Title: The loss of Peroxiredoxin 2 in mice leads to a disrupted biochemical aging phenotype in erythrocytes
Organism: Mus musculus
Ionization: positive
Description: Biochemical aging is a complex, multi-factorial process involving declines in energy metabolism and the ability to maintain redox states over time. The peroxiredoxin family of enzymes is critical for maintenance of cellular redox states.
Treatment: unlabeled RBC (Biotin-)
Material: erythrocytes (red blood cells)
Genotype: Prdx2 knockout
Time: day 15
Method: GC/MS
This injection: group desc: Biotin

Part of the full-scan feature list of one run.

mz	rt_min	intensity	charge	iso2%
157.2	9.72	8.7e4	-	-
267.9	9.72	8.7e4	-	-
202.2	9.72	8.5e4	-	-
87.1	9.72	8.3e4	-	-
244.2	9.72	8.1e4	1	-
79.2	9.72	8.1e4	-	-
153.1	9.72	7.9e4	-	-
135.2	9.72	7.3e4	-	-
257.3	9.72	6.7e4	-	-
104.2	9.72	6.4e4	-	-
119.4	9.72	6.4e4	-	-
173.1	9.72	6.1e4	-	-
70.1	9.72	1.9e5	-	-
134.0	9.72	1.4e5	-	-
84.0	9.72	1.4e5	-	-
99.1	9.72	1.2e5	-	-
108.9	9.72	1.2e5	-	-
111.1	9.72	1.1e5	-	-
114.3	9.72	1.1e5	-	-
60.3	9.72	1.0e5	-	-
267.0	9.72	9.7e4	-	-
241.3	9.72	8.4e4	-	-
91.3	9.72	7.5e4	-	-
126.4	9.72	6.8e4	-	-
78.0	9.72	6.6e4	-	-
86.0	9.72	6.5e4	-	-
193.2	9.73	7.9e4	-	-
191.1	9.74	1.0e5	-	-
315.1	9.74	2.2e5	1	17
358.2	9.74	1.9e5	-	-
281.2	9.74	1.0e5	-	-
218.2	9.74	9.4e4	-	-
297.2	9.74	8.0e4	-	-
205.7	9.74	6.2e4	-	-
356.6	9.74	1.6e5	-	-
146.6	9.74	1.3e5	-	-
221.1	9.74	9.3e4	-	-
359.3	9.74	8.8e4	-	-
102.9	9.74	8.5e4	-	-
148.2	9.74	8.3e4	-	-
101.0	9.74	8.3e4	-	-
387.3	9.74	6.6e4	-	-
211.2	9.75	1.4e5	1	-
359.0	9.75	8.9e4	-	-
149.2	9.75	6.2e4	-	-
132.6	9.76	6.2e4	-	-
72.4	9.78	9.3e4	-	-
146.7	9.79	1.9e5	-	-
217.1	9.79	8.1e4	-	-
72.1	9.81	1.3e5	-	-
341.0	9.81	1.0e5	-	-
132.1	9.81	9.1e4	-	-
181.2	9.81	7.4e4	-	-
221.1	9.81	2.3e5	1	-
329.9	9.81	8.2e4	-	-
193.2	9.81	7.4e4	-	-
271.2	9.81	7.0e4	1	-
348.2	9.81	6.3e4	-	-
91.2	9.81	1.0e5	-	-
194.2	9.81	7.4e4	-	-
149.1	9.82	2.2e5	-	-
330.6	9.82	2.2e5	-	-
158.0	9.82	1.6e5	-	-
165.4	9.82	1.4e5	-	-
223.1	9.82	1.1e5	-	-
177.1	9.82	8.3e4	1	-
164.3	9.82	8.3e4	-	-
150.3	9.82	7.5e4	-	-
163.2	9.82	6.5e4	-	-
195.1	9.82	2.9e5	-	-
251.6	9.82	2.9e5	-	-
119.0	9.82	2.0e5	-	-
268.2	9.82	1.5e5	-	-
133.1	9.82	1.3e5	-	-
239.1	9.82	1.2e5	1	-
314.7	9.82	1.0e5	-	-
250.6	9.82	8.9e4	-	-
197.2	9.82	7.0e4	-	-
252.1	9.83	2.8e5	-	-
195.0	9.83	2.5e5	-	-
154.0	9.83	2.1e5	-	-
148.6	9.83	1.7e5	-	-
315.2	9.83	1.4e5	-	-
164.9	9.83	1.3e5	-	-
251.0	9.83	9.9e4	-	-
165.8	9.83	9.8e4	-	-
267.2	9.83	9.5e4	-	-
209.1	9.83	1.4e5	-	-
158.9	9.83	8.5e4	-	-
120.1	9.83	6.4e4	-	-
119.6	9.83	6.4e4	-	-
347.1	9.83	8.9e4	-	-
114.3	9.83	6.9e4	-	-
328.1	9.83	6.7e4	-	-
131.4	9.83	6.2e4	-	-
157.2	9.84	2.1e5	-	-
74.1	9.84	1.7e5	-	-
100.1	9.84	9.9e4	-	-
115.1	9.84	8.9e4	-	-
59.1	9.84	8.2e4	-	-
